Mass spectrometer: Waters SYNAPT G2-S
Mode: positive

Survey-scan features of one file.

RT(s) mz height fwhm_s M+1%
408 251.125 1.6e2 5 -
409 229.135 1.3e2 4 -
409 194.115 2.5e2 9 -
409 138.960 1.8e2 11 -
409 167.913 1.7e2 6 -
410 127.972 1.8e2 15 -
410 177.943 1.2e2 13 -
411 171.143 3.4e2 4 -
411 172.128 2.5e2 8 -
411 170.973 1.7e2 14 -
411 172.973 1.7e2 7 -
411 95.966 1.4e2 31 -
411 349.186 1.0e2 6 -
411 99.962 8.5e1 17 -
411 218.151 7.7e1 12 -
411 91.047 5.5e1 6 -
412 181.928 3.4e2 8 -
412 284.295 2.3e2 20 -
412 140.961 2.0e2 5 -
412 143.953 1.9e2 10 -
412 201.882 1.5e2 5 -
412 89.063 9.6e1 5 -
412 194.113 4.0e2 10 -
412 192.944 3.5e2 26 -
412 125.981 3.0e2 11 -
412 114.959 2.8e2 4 -
412 236.937 2.0e2 9 -
412 144.976 1.6e2 8 -
412 218.924 1.2e2 9 -
413 137.958 3.0e2 7 -
413 135.986 2.0e2 7 -
413 97.985 1.8e2 3 -
413 131.945 1.5e2 21 -
413 277.099 1.4e2 6 -
413 211.091 1.1e2 3 -
414 101.933 9.1e1 8 -
414 115.960 7.4e1 7 -
414 191.936 3.6e2 4 -
414 116.970 3.4e2 5 -
414 219.051 3.3e2 9 -
414 140.061 1.6e2 11 -
414 105.026 1.2e2 8 -
414 163.071 1.0e2 7 -
415 301.075 4.2e2 14 -
415 199.176 2.3e2 10 -
415 239.089 1.7e2 8 -
415 261.129 1.6e2 13 -
415 118.079 1.7e2 19 -
415 194.002 8.5e1 7 -
417 245.133 4.3e2 6 -
417 174.144 3.5e2 11 -
417 142.960 2.5e2 4 -
417 184.879 1.9e2 12 -
417 148.033 1.8e2 9 -
417 139.956 1.0e2 6 -
418 497.244 4.5e2 4 -
418 182.956 3.5e2 8 -
418 284.237 2.3e2 9 -
418 105.947 1.1e2 8 -
418 229.099 1.1e2 7 -
419 317.052 2.1e2 10 -
419 179.060 2.0e2 29 -
419 482.271 1.0e2 5 -
419 172.971 2.3e2 18 -
419 122.053 1.2e2 6 -
419 193.159 6.9e1 8 -
420 127.974 1.4e2 6 -
420 334.225 3.6e2 4 -
420 173.072 3.1e2 8 -
420 209.922 2.7e2 2 -
420 92.959 1.1e2 8 -
420 383.262 8.0e1 7 -
420 98.964 7.9e1 4 -
421 112.949 4.1e2 5 -
421 115.957 1.5e2 14 -
421 150.121 2.2e2 10 -
421 327.202 1.4e2 4 -
421 135.987 1.2e2 2 -
422 199.090 4.5e2 13 -
422 126.965 4.1e2 7 -
422 144.973 9.7e1 4 -
422 97.955 2.3e2 6 -
422 131.923 1.9e2 16 -
423 94.958 2.9e2 4 -
423 179.987 1.3e2 3 -
423 98.978 9.8e1 6 -
423 170.090 8.4e1 5 -
423 236.935 2.2e2 5 -
423 124.949 1.8e2 10 -
423 181.981 1.5e2 10 -
423 140.954 1.4e2 8 -
424 259.150 4.1e2 11 -
424 148.033 2.1e2 8 -
424 200.138 1.8e2 5 -
424 181.103 1.8e2 10 -
424 195.096 1.7e2 5 -
425 118.079 1.8e2 7 -
425 225.105 1.5e2 11 -
425 241.102 1.3e2 6 -
425 289.161 1.2e2 4 -
